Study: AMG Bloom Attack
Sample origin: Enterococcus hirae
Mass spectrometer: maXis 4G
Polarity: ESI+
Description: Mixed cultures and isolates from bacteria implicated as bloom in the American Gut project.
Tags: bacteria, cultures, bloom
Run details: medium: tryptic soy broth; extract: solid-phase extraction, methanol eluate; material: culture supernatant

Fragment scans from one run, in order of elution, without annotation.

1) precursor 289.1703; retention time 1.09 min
top (60-100%) at m/z 142.1218.
high (25-60%) at m/z 84.0791 136.0746.
mid (5-25%) at m/z 84.0431 120.0784 129.1011 143.1267 165.0544 188.0705 287.1968.

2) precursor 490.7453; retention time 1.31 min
top (60-100%) at m/z 360.6870.
high (25-60%) at m/z 361.1888.
mid (5-25%) at m/z 110.0698 116.0693 120.0794 129.1009 244.1284 245.1294 361.6899 488.2498.

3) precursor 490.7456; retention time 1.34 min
top (60-100%) at m/z 360.6877.
high (25-60%) at m/z 361.1888.
mid (5-25%) at m/z 110.0706 116.0688 129.1014 244.1296 245.1271 341.1805 361.6897 488.2500.

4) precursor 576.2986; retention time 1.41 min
top (60-100%) at m/z 314.1709 576.2937.
high (25-60%) at m/z 110.0706 120.0794 155.0925 217.1200 235.1167 245.1280 331.1613 428.2139.

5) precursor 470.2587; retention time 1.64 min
top (60-100%) at m/z 244.1297.
high (25-60%) at m/z 181.1330.
mid (5-25%) at m/z 86.0948 147.0751 153.1398 209.1284 227.0867 245.1316 452.2484.
low (0-5%) at m/z 130.0495.

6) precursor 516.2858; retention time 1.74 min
top (60-100%) at m/z 288.1925.
high (25-60%) at m/z 86.0953.
mid (5-25%) at m/z 129.1014 171.1138 175.1080 289.1949.
low (0-5%) at m/z 118.0854.

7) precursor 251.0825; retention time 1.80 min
top (60-100%) at m/z 251.0833.
mid (5-25%) at m/z 86.0934 110.0717 113.0417 120.0814 148.1051 203.1016 204.1270 205.1185 206.0825.

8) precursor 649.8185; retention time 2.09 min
top (60-100%) at m/z 314.1701 649.8185.
high (25-60%) at m/z 217.1173 221.1027 285.1009.
mid (5-25%) at m/z 235.1185 315.1736 363.1778 413.1593 493.2371.

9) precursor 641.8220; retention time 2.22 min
top (60-100%) at m/z 314.1712 641.8220.
high (25-60%) at m/z 217.1177 269.1074.
mid (5-25%) at m/z 110.0703 235.1186 315.1752 397.1647 485.2399 533.7670.

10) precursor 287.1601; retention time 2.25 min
top (60-100%) at m/z 116.0693 214.1291.
high (25-60%) at m/z 142.0964.
mid (5-25%) at m/z 112.0856 120.0791 127.0855 156.0942 169.1070 186.1339 215.1319.

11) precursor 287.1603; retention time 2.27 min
top (60-100%) at m/z 116.0695 214.1294.
high (25-60%) at m/z 142.0963.
mid (5-25%) at m/z 112.0856 120.0791 127.0856 155.0805 169.1073 186.1348 197.1045.

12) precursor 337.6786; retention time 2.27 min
top (60-100%) at m/z 143.1169 244.1288.
mid (5-25%) at m/z 130.0487 136.0747 147.0755 171.1120 227.1015 233.1280 245.1310 261.1230.

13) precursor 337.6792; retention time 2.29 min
top (60-100%) at m/z 143.1172 244.1290.
mid (5-25%) at m/z 130.0489 136.0747 147.0756 171.1125 227.1023 233.1286 245.1316 261.1230.

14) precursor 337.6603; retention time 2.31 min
top (60-100%) at m/z 143.1092 244.1150.
mid (5-25%) at m/z 84.0380 86.0904 130.0400 147.0664 171.1034 227.0896 233.1152 261.1073.

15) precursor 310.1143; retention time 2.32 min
top (60-100%) at m/z 104.0340 244.1234.
mid (5-25%) at m/z 84.0654 120.0593 129.0789 130.0635 147.0872 217.0956 226.1163 245.1217.

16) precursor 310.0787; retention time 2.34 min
top (60-100%) at m/z 104.0221 244.0960.
mid (5-25%) at m/z 84.0551 120.0449 129.0637 147.0708 217.0720 226.0892 245.0788 286.0824.

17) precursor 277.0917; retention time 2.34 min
top (60-100%) at m/z 86.0704 130.0117 211.0828 244.0588.
high (25-60%) at m/z 84.0194 169.0848 183.0962 227.0387.
mid (5-25%) at m/z 115.0528 147.0329.

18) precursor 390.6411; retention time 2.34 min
top (60-100%) at m/z 244.0590.
high (25-60%) at m/z 84.0556 147.0345.
mid (5-25%) at m/z 86.0708 129.0644 130.0115 183.0968 227.0373 245.0607 341.1576.

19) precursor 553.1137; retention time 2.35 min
top (60-100%) at m/z 244.0312 553.1131.
high (25-60%) at m/z 245.0159.
mid (5-25%) at m/z 120.0321 136.0200 147.0168 183.0754 211.0588 310.0889 343.0608.

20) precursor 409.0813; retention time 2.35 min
top (60-100%) at m/z 139.0665 195.0345.
high (25-60%) at m/z 167.0503.
mid (5-25%) at m/z 83.0260 86.0606 140.0699 196.0377 215.0530.
low (0-5%) at m/z 199.0998.

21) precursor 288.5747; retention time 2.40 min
top (60-100%) at m/z 110.0304 116.0277.
high (25-60%) at m/z 178.0691 223.0746 251.0593.
mid (5-25%) at m/z 86.0640 111.0328 252.0618.
low (0-5%) at m/z 117.0304 161.0508.

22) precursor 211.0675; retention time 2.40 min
top (60-100%) at m/z 211.0677.
mid (5-25%) at m/z 86.0640 138.0774 154.0174 183.0829.
low (0-5%) at m/z 98.0229 114.0491 153.0101 155.0220 155.0975.

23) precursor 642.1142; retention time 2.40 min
top (60-100%) at m/z 472.0693.
high (25-60%) at m/z 226.0368.
mid (5-25%) at m/z 115.0436 159.0334 198.0520 355.0335 473.0717 525.0766 640.1327 642.1144.

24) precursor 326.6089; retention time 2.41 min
top (60-100%) at m/z 244.0572.
high (25-60%) at m/z 86.0697 185.1099.
mid (5-25%) at m/z 130.0106 147.0321 169.0833 197.0700 213.0966 227.0355 310.1213.

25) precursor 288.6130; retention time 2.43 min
top (60-100%) at m/z 110.0450 116.0430.
high (25-60%) at m/z 86.0755 223.1042 251.0926.
mid (5-25%) at m/z 111.0472 178.0927 224.1075 252.0944.
low (0-5%) at m/z 117.0454.

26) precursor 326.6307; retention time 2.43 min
top (60-100%) at m/z 244.0735.
high (25-60%) at m/z 86.0756 185.1221.
mid (5-25%) at m/z 130.0190 147.0421 169.0944 197.0827 213.1106 227.0502 310.1418.

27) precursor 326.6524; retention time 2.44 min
top (60-100%) at m/z 244.0895.
high (25-60%) at m/z 86.0811 185.1345.
mid (5-25%) at m/z 130.0276 147.0519 169.1057 197.0963 213.1248 227.0656 310.1609.

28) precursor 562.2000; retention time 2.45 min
top (60-100%) at m/z 229.1175.
mid (5-25%) at m/z 104.0350 130.0642 175.0790 185.0617 203.0695 230.1202 316.0809 360.1366.
low (0-5%) at m/z 562.1997.

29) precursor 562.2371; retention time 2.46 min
top (60-100%) at m/z 229.1327.
mid (5-25%) at m/z 104.0418 130.0730 175.0901 185.0744 203.0833 230.1355 316.1028 360.1614.
low (0-5%) at m/z 562.2354.

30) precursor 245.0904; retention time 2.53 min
top (60-100%) at m/z 245.0908.
high (25-60%) at m/z 120.0616 154.0490.
mid (5-25%) at m/z 172.0856 217.1000.
low (0-5%) at m/z 98.0434 121.0635 153.0418 155.0524 218.1040.

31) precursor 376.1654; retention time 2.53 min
top (60-100%) at m/z 229.1192.
high (25-60%) at m/z 120.0613 376.1653.
mid (5-25%) at m/z 86.0819 217.1003 230.1224 245.0904.

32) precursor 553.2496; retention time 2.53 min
top (60-100%) at m/z 326.1573.
high (25-60%) at m/z 229.1193.
mid (5-25%) at m/z 200.1085 228.0992 327.1603.
low (0-5%) at m/z 86.0822 155.0936 230.1218 325.1359.

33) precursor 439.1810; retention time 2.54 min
top (60-100%) at m/z 211.0904 324.1463 439.1809.
high (25-60%) at m/z 86.0736 183.1026 229.0964 326.1258.
mid (5-25%) at m/z 116.0403 212.0935 325.1489.

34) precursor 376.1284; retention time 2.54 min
top (60-100%) at m/z 229.0967.
high (25-60%) at m/z 120.0497 376.1283.
mid (5-25%) at m/z 86.0737 217.0786 230.0988 245.0664.

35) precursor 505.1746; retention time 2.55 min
top (60-100%) at m/z 229.0968.
mid (5-25%) at m/z 136.0405 230.0995 249.0971.
low (0-5%) at m/z 86.0737 277.0853.

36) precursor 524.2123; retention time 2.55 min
top (60-100%) at m/z 169.0901 197.0784 312.1129.
high (25-60%) at m/z 116.0407 310.1342 409.1775.
mid (5-25%) at m/z 86.0734 185.1174 213.1058 263.0725.

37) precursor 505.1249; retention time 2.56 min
top (60-100%) at m/z 229.0741.
mid (5-25%) at m/z 86.0651 136.0266 230.0762 249.0723.
low (0-5%) at m/z 277.0573.

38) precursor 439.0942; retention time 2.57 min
top (60-100%) at m/z 183.0664 211.0490 324.0823 439.0939.
high (25-60%) at m/z 86.0565 116.0177 229.0512 326.0611.
mid (5-25%) at m/z 212.0513 325.0838.

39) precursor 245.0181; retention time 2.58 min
top (60-100%) at m/z 245.0180.
high (25-60%) at m/z 120.0258 154.0035.
mid (5-25%) at m/z 98.0152 172.0345 217.0350.
low (0-5%) at m/z 121.0275 152.9959 155.0067.

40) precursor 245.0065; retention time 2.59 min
top (60-100%) at m/z 245.0066.
high (25-60%) at m/z 120.0202 153.9964.
mid (5-25%) at m/z 98.0106 217.0254.
low (0-5%) at m/z 121.0229 152.9885 154.9994 172.0260.

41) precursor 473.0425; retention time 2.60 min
top (60-100%) at m/z 229.0414.
mid (5-25%) at m/z 120.0205 217.0260 230.0442 245.0073 376.0377 473.0429.

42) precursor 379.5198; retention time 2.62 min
top (60-100%) at m/z 118.0263 217.0256 245.0071 344.0122.
high (25-60%) at m/z 102.0034 120.0205 143.0463 171.0281 226.9905 268.0328.

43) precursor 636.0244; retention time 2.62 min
top (60-100%) at m/z 376.0002.
high (25-60%) at m/z 120.0204 233.0127 260.9938.
mid (5-25%) at m/z 116.0124 136.0072 233.0478 358.0350 377.0030 636.0231.

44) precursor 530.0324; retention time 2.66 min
top (60-100%) at m/z 229.0394.
high (25-60%) at m/z 127.0222.
mid (5-25%) at m/z 120.0191 155.0025 230.0412 301.9993 376.0353 530.0321.

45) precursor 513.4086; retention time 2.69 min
top (60-100%) at m/z 245.1718.
high (25-60%) at m/z 171.1895.
mid (5-25%) at m/z 120.1081 126.0840 195.1586 199.1907 217.1848 246.1751 342.2624 455.3730.

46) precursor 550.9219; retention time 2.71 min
top (60-100%) at m/z 230.1670.
high (25-60%) at m/z 136.1068.
mid (5-25%) at m/z 155.1174 213.1365 217.1846 231.1622 235.1989 263.2000 337.3023 365.3043.

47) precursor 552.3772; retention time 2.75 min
top (60-100%) at m/z 229.1555 552.3771.
high (25-60%) at m/z 211.1439.
mid (5-25%) at m/z 86.0958 183.1501 230.1129 230.1579 324.2304 342.2391 439.2942.

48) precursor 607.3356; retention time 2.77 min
top (60-100%) at m/z 230.1132.
mid (5-25%) at m/z 86.0949 136.0750 155.0808 183.1491 185.1654 213.0870 213.1588 231.1164 365.2208.

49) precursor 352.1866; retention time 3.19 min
top (60-100%) at m/z 179.1172 235.1073.
high (25-60%) at m/z 352.1864.
mid (5-25%) at m/z 123.0553 137.1070 180.1211 194.1184 236.1106 279.2078.

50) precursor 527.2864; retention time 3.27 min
top (60-100%) at m/z 200.0700.
high (25-60%) at m/z 271.1447 299.1390.
mid (5-25%) at m/z 172.0754 201.0737 229.1545 300.1420.

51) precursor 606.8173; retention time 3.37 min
top (60-100%) at m/z 230.1127.
high (25-60%) at m/z 136.0742.
mid (5-25%) at m/z 155.0804 183.1485 217.1317 231.1153 337.2210 344.1789 365.2173 594.3259.

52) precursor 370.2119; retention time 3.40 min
top (60-100%) at m/z 273.1351 301.1287.
high (25-60%) at m/z 178.0609 206.0554 229.1550.
mid (5-25%) at m/z 160.0492 183.1486 211.1452 274.1376 302.1322.

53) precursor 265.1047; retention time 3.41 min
top (60-100%) at m/z 120.0806 136.0732 146.0897 166.0879 185.0827 222.1071.
high (25-60%) at m/z 148.1073 218.0875 237.1938 263.1261.

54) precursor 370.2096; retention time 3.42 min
top (60-100%) at m/z 229.1550 273.1333 301.1280.
high (25-60%) at m/z 178.0604 206.0558.
mid (5-25%) at m/z 86.0964 183.1483 188.0429 274.1395 302.1299.

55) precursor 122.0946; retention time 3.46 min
top (60-100%) at m/z 105.0688.
mid (5-25%) at m/z 106.0712 122.0953.

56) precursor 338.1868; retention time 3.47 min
top (60-100%) at m/z 338.1852.
mid (5-25%) at m/z 135.0545 168.0516 190.0974 204.1113 218.0928 247.1304.
low (0-5%) at m/z 130.0606 151.0496 248.1290.

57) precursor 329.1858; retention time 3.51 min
top (60-100%) at m/z 148.0756 208.0956 329.1871.
mid (5-25%) at m/z 94.0273 149.0786 209.0970.

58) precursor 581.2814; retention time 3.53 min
top (60-100%) at m/z 581.2771.
mid (5-25%) at m/z 85.0321 136.0772 149.1803 150.1252 249.1596 388.1665 475.7483 522.7446 532.2394.

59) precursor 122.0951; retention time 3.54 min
top (60-100%) at m/z 105.0691.
high (25-60%) at m/z 122.0946.
mid (5-25%) at m/z 79.0519 81.0331.
low (0-5%) at m/z 79.0168 99.0193 105.1007.

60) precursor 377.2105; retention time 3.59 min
top (60-100%) at m/z 120.0786 166.0841.
high (25-60%) at m/z 184.1343 192.0787.
mid (5-25%) at m/z 136.0750 148.0751 220.0685 229.1529 287.1483 315.1446.

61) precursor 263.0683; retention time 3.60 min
top (60-100%) at m/z 263.0686.
mid (5-25%) at m/z 86.0905 98.0614 119.0480 125.0679 161.0699 165.0642 168.9829 226.0896 241.0907.

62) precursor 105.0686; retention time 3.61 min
top (60-100%) at m/z 105.0695.
mid (5-25%) at m/z 79.0486 103.0589.

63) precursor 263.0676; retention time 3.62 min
top (60-100%) at m/z 263.0677.
high (25-60%) at m/z 219.0905.
mid (5-25%) at m/z 107.0475 135.0913 161.0849 189.0785 234.1360 240.7570 241.1224 250.0916.

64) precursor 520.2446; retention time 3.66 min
top (60-100%) at m/z 520.2438.
high (25-60%) at m/z 463.7008 464.2060.
mid (5-25%) at m/z 136.0739 221.1643 229.1532 249.1599 358.1445.
low (0-5%) at m/z 193.1679 326.1073.

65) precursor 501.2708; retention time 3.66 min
top (60-100%) at m/z 136.0751.
high (25-60%) at m/z 383.2299.
mid (5-25%) at m/z 137.0773 217.1369 229.1541 230.1557 245.1206 286.1764 399.1990.
low (0-5%) at m/z 86.0938.

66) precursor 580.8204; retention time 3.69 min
top (60-100%) at m/z 235.1447.
high (25-60%) at m/z 207.1499.
mid (5-25%) at m/z 84.0415 120.0810 179.1510 199.1040 236.1449 254.1539 344.1844 345.1889.

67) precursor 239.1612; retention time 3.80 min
top (60-100%) at m/z 239.1629.
mid (5-25%) at m/z 83.0807 111.0515 126.0584 129.0724 135.0857 148.0973 150.1013 172.0284 235.0455.

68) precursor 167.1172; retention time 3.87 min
top (60-100%) at m/z 167.1186.
high (25-60%) at m/z 84.9573.
mid (5-25%) at m/z 102.0366 120.0784 120.9796 123.0946 136.1014 137.1042 139.1200 143.9939.

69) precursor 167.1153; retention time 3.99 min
top (60-100%) at m/z 167.1156.
high (25-60%) at m/z 84.9582.
mid (5-25%) at m/z 80.0435 84.8844 95.0676 109.0267 118.9980 120.0819 161.0702 161.9945.

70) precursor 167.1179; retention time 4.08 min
top (60-100%) at m/z 84.9566 167.1188.
high (25-60%) at m/z 139.1246.
mid (5-25%) at m/z 95.0505 99.9897 119.0413 121.0734 126.1288 136.0983 137.1095.

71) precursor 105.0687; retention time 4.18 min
top (60-100%) at m/z 105.0691.
mid (5-25%) at m/z 93.0188 103.0527.
low (0-5%) at m/z 79.0521.

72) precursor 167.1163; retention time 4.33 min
top (60-100%) at m/z 167.1195.
mid (5-25%) at m/z 84.9585 102.9686 107.0309 137.1220 138.0791 139.1257 143.9972 148.0914 162.0084.

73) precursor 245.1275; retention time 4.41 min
top (60-100%) at m/z 98.0593 120.0703 217.1373.
high (25-60%) at m/z 121.0844 149.0262 154.0703 155.0816 173.0077 221.1390 227.0118.

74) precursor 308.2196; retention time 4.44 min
top (60-100%) at m/z 308.2224.
mid (5-25%) at m/z 76.9232 120.0912 137.0476 153.0033 154.0778 211.1267 211.1446 253.0097 283.9175.

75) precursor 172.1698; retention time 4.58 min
top (60-100%) at m/z 172.1705.
mid (5-25%) at m/z 106.9810 128.0203 149.0610 150.0167.
low (0-5%) at m/z 88.9518 97.0974 132.0072 148.0076 148.9702.

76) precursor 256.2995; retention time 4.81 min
top (60-100%) at m/z 256.3018.
mid (5-25%) at m/z 85.1011 96.0299 97.0992 149.1304 182.9683 183.1467 197.1340 208.0540 221.0293.

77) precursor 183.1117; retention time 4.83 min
top (60-100%) at m/z 183.1115.
high (25-60%) at m/z 79.0519 80.0471 84.9582 86.0938 95.0549 148.9605 155.1147 164.0643 165.0981.

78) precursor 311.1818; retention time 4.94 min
top (60-100%) at m/z 311.1844.
mid (5-25%) at m/z 120.0793 123.0770 149.0116 156.0650 167.0206 167.0545 264.0076 280.1851 282.8936.

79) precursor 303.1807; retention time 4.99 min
top (60-100%) at m/z 303.1812.
mid (5-25%) at m/z 155.0216 171.0148 184.0591 211.0914 212.9175 221.0994 237.0917 262.0884 262.1583.

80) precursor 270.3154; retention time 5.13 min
top (60-100%) at m/z 270.3163.
mid (5-25%) at m/z 85.1002.
low (0-5%) at m/z 99.1101 107.0881 110.0579 159.0116 183.1447 211.1448 214.1794 237.1215.

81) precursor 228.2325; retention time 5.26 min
top (60-100%) at m/z 228.2309.
high (25-60%) at m/z 181.0984.
mid (5-25%) at m/z 113.0710 144.9516 161.9646 167.0218 182.1579 193.0798 211.1046.
low (0-5%) at m/z 130.1217.

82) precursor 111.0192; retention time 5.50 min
top (60-100%) at m/z 97.0094 106.0131.
high (25-60%) at m/z 107.0101.
mid (5-25%) at m/z 88.0060 88.0219 89.0024 97.9924 103.0254 109.0182 111.0212.

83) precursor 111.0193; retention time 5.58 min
top (60-100%) at m/z 88.0038 97.0093.
high (25-60%) at m/z 106.0137.
mid (5-25%) at m/z 79.9980 89.0002 97.0296 97.0927 100.0102 109.1404.

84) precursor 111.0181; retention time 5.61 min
top (60-100%) at m/z 97.0092 106.0129.
high (25-60%) at m/z 88.0018.
mid (5-25%) at m/z 79.9954 87.0015 98.0064 100.0126 105.9796 107.0148 109.0160.

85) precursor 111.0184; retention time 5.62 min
top (60-100%) at m/z 88.0050 97.0075 106.0142.
mid (5-25%) at m/z 79.9974 96.9906 98.0073 105.0146 107.0097 109.0195 111.0206.

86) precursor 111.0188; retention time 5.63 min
top (60-100%) at m/z 97.0093.
high (25-60%) at m/z 88.0028 98.0082 106.0128.
mid (5-25%) at m/z 78.9970 79.9960 80.0485 98.9606 107.0107 109.0182.

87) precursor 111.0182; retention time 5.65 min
top (60-100%) at m/z 97.0090 106.0118.
high (25-60%) at m/z 88.0011 98.0073.
mid (5-25%) at m/z 83.9839 88.9990 96.0134 96.9185 100.0140 107.0169.

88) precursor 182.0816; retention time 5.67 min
top (60-100%) at m/z 153.1405 164.0676.
high (25-60%) at m/z 103.0523 111.0903 139.0629 151.0881 155.1232 156.0623 165.1225 167.9005.

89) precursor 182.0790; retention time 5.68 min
top (60-100%) at m/z 182.0792.
high (25-60%) at m/z 164.0700.
mid (5-25%) at m/z 127.1228 128.0597 140.0692 153.0953 153.1417 155.1172 162.8996 165.1049.

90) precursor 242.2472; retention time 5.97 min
top (60-100%) at m/z 242.2475.
mid (5-25%) at m/z 120.0779 121.0995 138.0614 152.0792 212.9064 217.0117 225.0392 227.0870 238.9199.

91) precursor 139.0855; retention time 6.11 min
top (60-100%) at m/z 139.0882.
high (25-60%) at m/z 121.0725.
mid (5-25%) at m/z 93.0645 108.0634 110.0808 111.0436 116.9741 122.0704 135.9715.
low (0-5%) at m/z 120.0404.

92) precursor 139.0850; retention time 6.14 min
top (60-100%) at m/z 139.0865.
high (25-60%) at m/z 121.0764.
mid (5-25%) at m/z 97.0271 103.0571 109.0725 110.0813 111.0732 116.9675 126.0380 128.9526.

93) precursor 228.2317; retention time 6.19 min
top (60-100%) at m/z 228.2344.
mid (5-25%) at m/z 83.0841 84.0775 86.0946 125.0701 136.9880 166.9803 180.9783 181.1000 184.9935.

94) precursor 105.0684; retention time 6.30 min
top (60-100%) at m/z 105.0687.
mid (5-25%) at m/z 79.0540 103.0524.
low (0-5%) at m/z 95.0443.

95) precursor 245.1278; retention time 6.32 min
top (60-100%) at m/z 245.1296.
high (25-60%) at m/z 120.0750 124.0862 154.0720.
mid (5-25%) at m/z 132.0939 137.0715 151.9858 193.9229 218.0150 221.1548.

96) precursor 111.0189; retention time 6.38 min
top (60-100%) at m/z 97.0066 106.0136.
high (25-60%) at m/z 88.0040.
mid (5-25%) at m/z 78.9975 89.0003 93.9527 95.0631 98.0054 99.0072 107.0095.

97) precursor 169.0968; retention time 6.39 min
top (60-100%) at m/z 169.0935.
mid (5-25%) at m/z 86.9550 98.0595 116.9739 125.9618 141.1112 143.1173 145.0590 151.0986 153.0387.

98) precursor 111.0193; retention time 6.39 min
top (60-100%) at m/z 97.0085.
high (25-60%) at m/z 88.0022 106.0137.
mid (5-25%) at m/z 78.9942 88.9985 92.9380 98.0052 108.0649 109.0196.
low (0-5%) at m/z 101.0092.

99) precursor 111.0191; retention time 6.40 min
top (60-100%) at m/z 88.0048 97.0072 106.0111.
high (25-60%) at m/z 98.0054.
mid (5-25%) at m/z 99.8887 100.0077 101.0111 101.9451 107.0092 109.0209.

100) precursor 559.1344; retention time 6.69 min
top (60-100%) at m/z 559.1299.
mid (5-25%) at m/z 225.0482 227.0390 270.9753 287.0010 357.0672 372.0779 374.0986.
low (0-5%) at m/z 90.9690 223.0108.
